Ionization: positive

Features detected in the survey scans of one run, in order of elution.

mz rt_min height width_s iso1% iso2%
494.821 15.47 2.0e1 11 - -
144.986 15.47 5.9e1 14 - -
550.542 15.47 5.7e1 33 - -
606.609 15.47 3.9e1 4 - -
636.654 15.47 3.7e1 4 - -
588.561 15.47 3.4e1 8 - -
508.485 15.47 2.6e1 4 - -
158.970 15.47 2.5e1 6 - -
619.622 15.47 1.9e1 5 - -
643.595 15.47 1.5e1 4 - -
564.549 15.48 4.8e1 6 - -
724.470 15.48 3.8e1 4 - -
590.583 15.48 3.7e1 4 - -
602.577 15.48 3.4e1 4 - -
546.507 15.48 3.0e1 8 - -
652.671 15.48 2.5e1 3 - -
553.565 15.48 2.5e1 4 - -
610.639 15.49 3.4e1 5 - -
648.647 15.49 3.4e1 13 - -
101.013 15.49 2.9e1 12 - -
621.625 15.49 2.5e1 11 - -
619.601 15.49 2.4e1 5 - -
584.516 15.49 1.9e1 6 - -
570.603 15.49 1.8e1 5 - -
535.512 15.49 1.8e1 6 - -
522.511 15.50 4.6e1 13 - -
548.520 15.50 4.1e1 6 - -
593.580 15.50 3.1e1 7 - -
313.279 15.50 2.7e1 4 - -
565.565 15.50 2.7e1 11 - -
453.794 15.50 2.6e1 7 - -
633.609 15.50 2.2e1 5 - -
598.525 15.50 2.1e1 6 - -
484.507 15.50 1.9e1 3 - -
136.027 15.50 1.6e1 3 - -
540.553 15.51 5.1e1 8 - -
622.622 15.51 4.4e1 4 - -
536.519 15.51 4.1e1 7 - -
526.542 15.51 3.6e1 8 - -
165.995 15.51 3.3e1 14 - -
595.611 15.51 2.4e1 9 - -
584.633 15.51 2.1e1 4 - -
140.961 15.51 1.9e1 5 - -
243.893 15.52 6.5e1 5 - -
443.329 15.52 3.1e1 3 - -
495.300 15.52 3.1e1 3 - -
604.591 15.53 4.2e1 11 - -
539.543 15.53 3.5e1 10 - -
623.635 15.53 2.8e1 9 - -
575.540 15.53 2.0e1 5 - -
646.622 15.53 3.4e1 5 - -
600.557 15.53 2.6e1 9 - -
561.523 15.53 2.1e1 5 - -
571.481 15.53 1.8e1 3 - -
658.645 15.54 2.9e1 5 - -
684.658 15.54 2.3e1 4 - -
615.576 15.54 1.7e1 3 - -
541.553 15.54 1.6e1 5 - -
141.963 15.55 5.3e1 21 - -
590.571 15.55 4.1e1 8 - -
586.553 15.55 2.8e1 5 - -
596.625 15.55 2.7e1 5 - -
245.883 15.55 2.6e1 5 - -
670.636 15.55 2.5e1 5 - -
617.589 15.55 2.1e1 8 - -
611.658 15.55 2.1e1 6 - -
494.482 15.55 1.9e1 7 - -
100.962 15.55 1.8e1 10 - -
286.916 15.55 1.7e1 7 - -
556.581 15.55 1.7e1 6 - -
512.524 15.56 3.6e1 8 - -
506.473 15.56 2.6e1 9 46 -
337.286 15.56 1.7e1 4 - -
509.497 15.56 1.6e1 4 - -
223.996 15.57 4.6e1 14 - -
616.581 15.57 3.2e1 4 - -
645.618 15.57 1.9e1 3 - -
245.887 15.58 3.0e1 5 - -
496.495 15.58 2.9e1 5 - -
532.496 15.58 2.4e1 10 - -
686.668 15.58 1.6e1 3 - -
580.581 15.58 4.8e1 5 - -
624.649 15.58 3.9e1 11 - -
474.325 15.58 3.3e1 3 - -
551.541 15.58 3.1e1 10 - -
593.593 15.58 3.1e1 5 - -
102.130 15.58 1.7e1 14 - -
447.272 15.58 1.6e1 5 - -
182.969 15.59 6.1e1 3 - -
567.574 15.59 3.8e1 7 - -
537.529 15.59 2.5e1 9 - -
661.648 15.59 2.5e1 6 - -
413.274 15.59 1.6e1 14 - -
562.548 15.60 4.8e1 7 - -
622.640 15.60 4.5e1 10 - -
633.428 15.60 4.1e1 5 54 -
181.131 15.60 3.7e1 5 - -
588.561 15.60 3.1e1 3 - -
602.434 15.60 2.5e1 5 - -
584.619 15.60 2.2e1 8 - -
